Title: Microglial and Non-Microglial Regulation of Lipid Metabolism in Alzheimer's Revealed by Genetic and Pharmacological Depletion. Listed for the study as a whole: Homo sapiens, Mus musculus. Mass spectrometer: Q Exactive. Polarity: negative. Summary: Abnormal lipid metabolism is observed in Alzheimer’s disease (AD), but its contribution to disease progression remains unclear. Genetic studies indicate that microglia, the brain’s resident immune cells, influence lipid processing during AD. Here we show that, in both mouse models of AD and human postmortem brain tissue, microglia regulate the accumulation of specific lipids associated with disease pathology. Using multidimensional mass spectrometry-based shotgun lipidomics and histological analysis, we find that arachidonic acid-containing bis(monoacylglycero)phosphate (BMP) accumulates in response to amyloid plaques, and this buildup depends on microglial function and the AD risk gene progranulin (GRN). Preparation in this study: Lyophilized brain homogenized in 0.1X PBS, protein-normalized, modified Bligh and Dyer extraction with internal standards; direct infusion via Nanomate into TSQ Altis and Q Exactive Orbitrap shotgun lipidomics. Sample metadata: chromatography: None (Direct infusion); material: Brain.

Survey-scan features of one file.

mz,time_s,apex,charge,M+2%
588.473,2,1.5e6,-,-
611.093,2,1.4e6,1,30
500.959,2,1.2e6,-,-
798.555,2,8.9e5,-,-
700.598,2,7.4e5,1,-
728.629,2,7.1e5,1,-
684.603,2,6.7e5,1,-
886.840,2,6.6e5,-,-
786.847,2,5.8e5,-,-
744.624,2,5.1e5,1,-
712.634,2,4.5e5,1,-
852.838,2,4.1e5,-,-
756.660,2,4.0e5,1,-
714.613,2,3.7e5,1,-
718.609,2,3.7e5,-,-
730.645,2,3.3e5,-,-
739.506,2,3.2e5,-,-
746.640,2,3.2e5,1,-
698.619,2,2.7e5,-,-
730.609,2,2.7e5,-,-
887.607,2,2.6e5,-,-
742.644,2,2.6e5,1,-
834.569,2,2.6e5,-,-
772.655,2,2.5e5,1,-
658.587,2,2.4e5,-,-
746.428,2,2.2e5,-,-
758.640,2,2.0e5,-,-
908.637,2,1.9e5,-,-
876.665,2,1.6e5,-,-
689.482,2,1.6e5,-,-
987.837,2,1.5e5,-,-
768.696,2,1.5e5,-,-
846.499,2,1.4e5,-,-
758.566,2,1.4e5,-,-
918.830,2,1.3e5,-,-
829.487,2,1.3e5,-,-
715.563,2,1.2e5,-,-
716.593,3,4.8e5,1,-
769.499,3,2.3e5,-,-
815.552,3,2.2e5,-,-
784.691,3,2.1e5,-,-
866.499,3,1.6e5,-,-
938.826,3,1.6e5,-,-
702.540,3,1.3e5,-,-
781.473,3,1.3e5,-,-
810.595,3,1.2e5,-,-
775.674,3,1.1e5,-,-
916.650,3,1.1e5,-,-
656.572,3,3.6e5,-,-
670.587,3,2.8e5,-,-
892.613,3,2.2e5,-,-
880.607,3,1.9e5,-,-
744.660,3,1.7e5,-,-
812.723,3,1.7e5,-,-
918.592,3,1.4e5,-,-
903.601,3,1.3e5,-,-
953.836,3,1.1e5,-,-
826.701,3,9.7e4,-,-
870.553,4,3.3e5,-,-
672.567,4,2.8e5,-,-
740.665,4,2.8e5,-,-
714.649,4,1.7e5,-,-
785.486,4,1.7e5,-,-
726.649,4,1.6e5,-,-
859.621,4,1.5e5,-,-
746.621,4,1.5e5,-,-
830.624,4,1.4e5,-,-
819.571,4,1.3e5,-,-
887.843,4,1.3e5,-,-
851.569,4,1.1e5,-,-
702.614,4,3.3e5,-,-
760.655,4,1.7e5,-,-
838.537,4,1.7e5,-,-
545.318,4,1.6e5,-,-
770.424,4,1.6e5,-,-
858.654,4,1.3e5,-,-
859.520,5,2.4e5,-,-
758.676,5,2.4e5,-,-
861.544,5,1.4e5,-,-
848.562,5,1.3e5,-,-
832.511,5,2.8e5,-,-
932.491,5,2.6e5,-,-
757.590,5,1.9e5,-,-
795.531,5,1.7e5,-,-
774.670,5,1.6e5,-,-
752.845,5,1.5e5,-,-
780.512,6,4.0e5,-,-
822.537,6,3.6e5,1,-
856.534,6,2.8e5,-,-
718.528,6,1.8e5,-,-
876.525,6,1.5e5,-,-
779.477,6,1.2e5,-,-
787.526,6,6.2e5,-,-
892.642,6,3.0e5,-,-
876.619,6,2.8e5,1,-
821.625,6,2.6e5,-,-
823.559,6,2.3e5,-,-
730.626,6,2.0e5,-,-
845.542,6,1.6e5,-,-
732.551,6,1.5e5,-,-
895.483,6,1.3e5,-,-
754.512,6,1.2e5,-,-
874.604,6,1.2e5,-,-
806.496,6,1.1e5,-,-
873.593,6,1.1e5,-,-
872.516,6,9.6e4,-,-
863.608,7,6.3e5,-,-
783.568,7,2.2e5,-,-
721.500,7,2.0e5,-,-
893.617,7,1.7e5,-,-
888.663,7,1.4e5,-,-
888.502,7,1.3e5,-,-
872.633,7,1.3e5,-,-
791.596,7,1.1e5,-,-
686.582,7,2.6e5,-,-
793.555,7,2.3e5,-,-
826.576,7,2.2e5,-,-
850.519,7,1.8e5,-,-
716.629,7,1.7e5,-,-
778.533,7,1.4e5,-,-
786.522,8,1.6e6,-,-
798.555,8,7.4e5,-,-
834.574,8,2.3e5,1,-
531.302,8,1.9e5,-,-
726.452,8,1.9e5,-,-
776.398,8,1.7e5,-,-
741.499,8,1.4e5,-,-
770.566,8,1.3e5,-,-
870.618,8,1.1e5,-,-
857.535,8,1.6e5,-,-
838.518,8,1.4e5,-,-
686.600,8,1.2e5,-,-
820.539,9,1.5e5,-,-
878.518,9,1.4e5,-,-
760.582,9,1.6e5,-,-
591.399,9,1.5e5,-,-
676.946,9,9.7e4,-,-
814.719,10,1.5e5,-,-
851.570,10,1.2e5,-,-
768.455,10,1.2e5,-,-
599.317,10,1.1e5,-,-
812.722,10,1.1e5,-,-
776.494,10,1.0e5,-,-
738.536,10,1.1e5,-,-
861.592,11,3.2e5,-,-
871.558,11,2.2e5,-,-
795.531,11,1.9e5,-,-
819.570,11,1.1e5,-,-
681.500,11,9.3e4,-,-
876.583,11,2.1e5,-,-
702.541,11,1.4e5,-,-
849.593,11,1.3e5,-,-
783.529,11,1.3e5,-,-
864.565,12,1.9e5,-,-
866.499,12,1.6e5,-,-
810.597,12,1.3e5,-,-
851.608,12,1.2e5,-,-
776.398,12,1.1e5,-,-
628.379,12,1.0e5,-,-
748.523,13,9.9e5,-,-
765.536,13,1.9e5,-,-
843.626,13,1.4e5,-,-
843.590,13,1.2e5,-,-
772.581,13,1.2e5,-,-
776.552,13,4.8e5,-,-
844.602,13,2.9e5,-,-
854.516,13,2.8e5,-,-
881.514,13,2.3e5,-,-
903.601,13,1.5e5,-,-
732.551,13,1.5e5,-,-
864.501,13,1.5e5,-,-
800.561,13,1.3e5,-,-
730.626,13,1.2e5,-,-
904.513,13,1.1e5,-,-
633.501,14,1.4e5,-,-
807.675,14,1.3e5,-,-
847.501,14,1.1e5,-,-
753.558,14,1.0e5,-,-
910.549,14,1.7e5,-,-
830.482,15,2.1e5,-,-
808.558,15,1.9e5,-,-
833.517,15,1.9e5,-,-
714.650,15,1.7e5,-,-
568.265,15,1.5e5,-,-
946.577,15,1.4e5,-,-
851.493,15,1.2e5,-,-
802.494,15,1.1e5,-,-
685.587,15,9.9e4,-,-
886.504,15,9.4e4,-,-
780.552,15,2.5e5,-,-
715.564,15,1.3e5,-,-
732.624,15,1.2e5,-,-
875.489,15,1.0e5,-,-
864.613,16,1.8e5,-,-
895.483,16,1.4e5,-,-
895.577,16,1.2e5,-,-
659.517,16,9.7e4,-,-
743.648,16,9.4e4,-,-
919.597,16,8.9e4,-,-
793.530,16,3.3e5,-,-
817.611,16,2.2e5,-,-
832.498,16,2.2e5,-,-
842.586,16,2.1e5,-,-
855.520,16,1.3e5,-,-
778.533,16,1.3e5,-,-
832.540,16,1.2e5,-,-
879.497,16,1.2e5,-,-
747.432,16,1.2e5,-,-
780.408,16,1.2e5,-,-
726.649,16,1.1e5,-,-
848.650,17,3.2e5,-,-
836.469,17,2.0e5,-,-
760.483,17,1.5e5,-,-
821.465,17,1.3e5,-,-
751.425,17,1.2e5,-,-
579.445,17,9.8e4,-,-
845.606,17,9.7e4,-,-
752.555,17,1.7e5,-,-
884.444,17,1.1e5,-,-
776.495,17,9.4e4,-,-
798.555,18,7.0e5,-,-
529.310,18,9.3e4,-,-
856.496,18,1.2e5,-,-
872.516,18,1.1e5,-,-
821.606,18,9.7e4,-,-
658.434,19,1.1e5,-,-
541.472,19,1.0e5,-,-
781.473,20,1.7e5,-,-
898.505,20,1.1e5,-,-
823.539,20,1.4e5,-,-
544.447,20,1.4e5,-,-
738.537,20,1.2e5,-,-
795.531,21,1.6e5,-,-
910.459,21,1.4e5,-,-
873.593,21,1.0e5,-,-
560.958,21,1.2e5,-,-
810.597,21,1.1e5,-,-
888.502,21,1.1e5,-,-
759.470,21,1.0e5,-,-
768.513,22,2.3e5,-,-
628.380,22,1.1e5,-,-
591.400,23,1.0e5,-,-
681.500,24,1.4e5,-,-
918.830,24,9.6e4,-,-
632.445,24,9.2e4,-,-
832.498,24,1.4e5,-,-
746.557,24,1.3e5,-,-
630.556,24,1.1e5,-,-
566.298,24,1.1e5,-,-
903.601,24,1.0e5,-,-
642.556,24,9.5e4,-,-
732.624,24,9.3e4,-,-
757.663,25,1.0e5,-,-
864.612,25,9.5e4,-,-
855.520,26,1.3e5,-,-
818.578,26,1.2e5,-,-
904.513,26,1.1e5,-,-
889.668,26,9.8e4,-,-
654.556,26,9.7e4,-,-
820.538,26,1.0e5,-,-
740.666,27,1.2e5,-,-
898.505,27,9.4e4,-,-
731.648,27,8.9e4,-,-
778.533,28,1.4e5,-,-
783.568,28,1.2e5,-,-
830.624,28,1.1e5,-,-
660.951,28,1.0e5,-,-
576.952,28,8.9e4,-,-
769.499,29,1.3e5,-,-
877.586,29,1.1e5,-,-
658.587,30,1.2e5,-,-
874.603,30,9.7e4,-,-
792.933,30,9.2e4,-,-
879.497,30,8.9e4,-,-
591.399,30,8.9e4,-,-
912.456,31,9.1e4,-,-
838.536,33,9.8e4,-,-
772.581,34,1.0e5,-,-
602.488,35,1.1e5,-,-
626.525,35,8.9e4,-,-
832.540,36,1.0e5,-,-
810.596,37,1.1e5,-,-
848.561,37,1.0e5,-,-
778.533,37,9.0e4,-,-
746.557,38,1.4e5,-,-
864.501,38,1.1e5,-,-
751.425,38,1.0e5,-,-
802.493,38,9.1e4,-,-
832.497,39,1.0e5,-,-
823.540,39,1.0e5,-,-
715.565,40,1.0e5,-,-
779.477,40,1.0e5,-,-
792.564,41,1.5e5,-,-
781.473,41,9.4e4,-,-
765.536,42,1.2e5,-,-
746.408,43,9.6e4,-,-
752.555,44,1.2e5,-,-
768.513,44,2.0e5,-,-
872.633,44,9.3e4,-,-
714.504,44,8.9e4,-,-
858.549,45,1.1e5,-,-
877.527,45,8.8e4,-,-
770.566,47,1.1e5,-,-
779.477,47,1.1e5,-,-
632.445,47,9.4e4,-,-
820.539,47,9.9e4,-,-
851.522,47,9.2e4,-,-
898.505,48,9.6e4,-,-
822.557,48,2.0e5,-,-
802.493,48,1.0e5,-,-
792.564,49,9.3e4,-,-
818.580,50,9.4e4,-,-
606.886,50,8.9e4,-,-
718.525,52,1.1e5,-,-
772.581,52,9.8e4,-,-
819.609,52,9.4e4,-,-
808.545,52,9.0e4,-,-
819.572,52,8.9e4,-,-
823.540,52,9.3e4,-,-
730.562,53,1.1e5,-,-
832.498,53,1.0e5,-,-
904.513,53,9.3e4,-,-
893.618,53,8.9e4,-,-
818.579,53,9.9e4,-,-
809.562,53,9.8e4,-,-
692.939,53,9.4e4,-,-
559.950,54,1.1e5,-,-
651.472,54,1.0e5,-,-
792.932,54,9.7e4,-,-
576.951,54,1.0e5,-,-
866.514,55,9.0e4,-,-
822.558,55,2.0e5,-,-
845.606,55,1.2e5,-,-
752.555,56,1.1e5,-,-
592.946,58,9.9e4,-,-
832.541,60,1.0e5,-,-
904.513,60,9.3e4,-,-
776.546,61,3.0e5,-,-
795.530,61,1.4e5,-,-
830.624,61,1.3e5,-,-
820.639,61,1.2e5,-,-
685.606,61,8.8e4,-,-
768.455,62,9.9e4,-,-
798.555,63,5.5e5,-,-
944.507,63,1.2e5,-,-
968.939,63,1.1e5,-,-
802.493,63,1.0e5,-,-
870.617,63,9.3e4,-,-
509.953,63,1.1e5,-,-
768.513,64,2.1e5,-,-
908.636,64,1.4e5,-,-
838.536,64,1.4e5,-,-
742.936,64,1.2e5,-,-
714.504,64,9.6e4,-,-
500.252,64,9.6e4,-,-
904.513,64,9.3e4,-,-
820.538,64,1.1e5,-,-
720.936,64,1.0e5,-,-
787.526,65,4.3e5,-,-
783.568,65,1.2e5,-,-
872.633,65,1.1e5,-,-
826.936,65,8.9e4,-,-
752.555,65,1.5e5,1,-
772.581,66,9.4e4,-,-
960.930,66,1.0e5,-,-
942.922,66,8.8e4,-,-
776.555,67,3.4e5,-,-
576.951,67,9.7e4,-,-
886.920,67,1.2e5,-,-
845.606,67,1.1e5,-,-
848.564,67,1.0e5,-,-
904.594,67,1.0e5,-,-
780.408,67,9.9e4,-,-
874.649,67,9.4e4,-,-
838.632,68,2.1e5,-,-
765.536,69,1.2e5,-,-
632.507,69,1.1e5,-,-
640.343,69,9.2e4,-,-
976.925,69,9.1e4,-,-
895.577,69,1.2e5,-,-
626.525,69,1.1e5,-,-
815.722,69,8.9e4,-,-
573.481,69,8.9e4,-,-
792.564,70,1.2e5,-,-
545.318,70,1.2e5,-,-
866.499,70,1.1e5,-,-
542.949,70,1.1e5,-,-
776.478,70,1.1e5,-,-
826.936,70,1.0e5,-,-
851.609,70,9.2e4,-,-
908.636,70,1.2e5,-,-
628.380,70,1.0e5,-,-
730.562,70,9.1e4,-,-
642.943,71,1.2e5,-,-
592.946,71,1.3e5,-,-
849.593,72,1.0e5,-,-
872.634,72,9.4e4,-,-
798.555,72,5.3e5,-,-
780.511,72,2.3e5,-,-
822.558,72,2.3e5,-,-
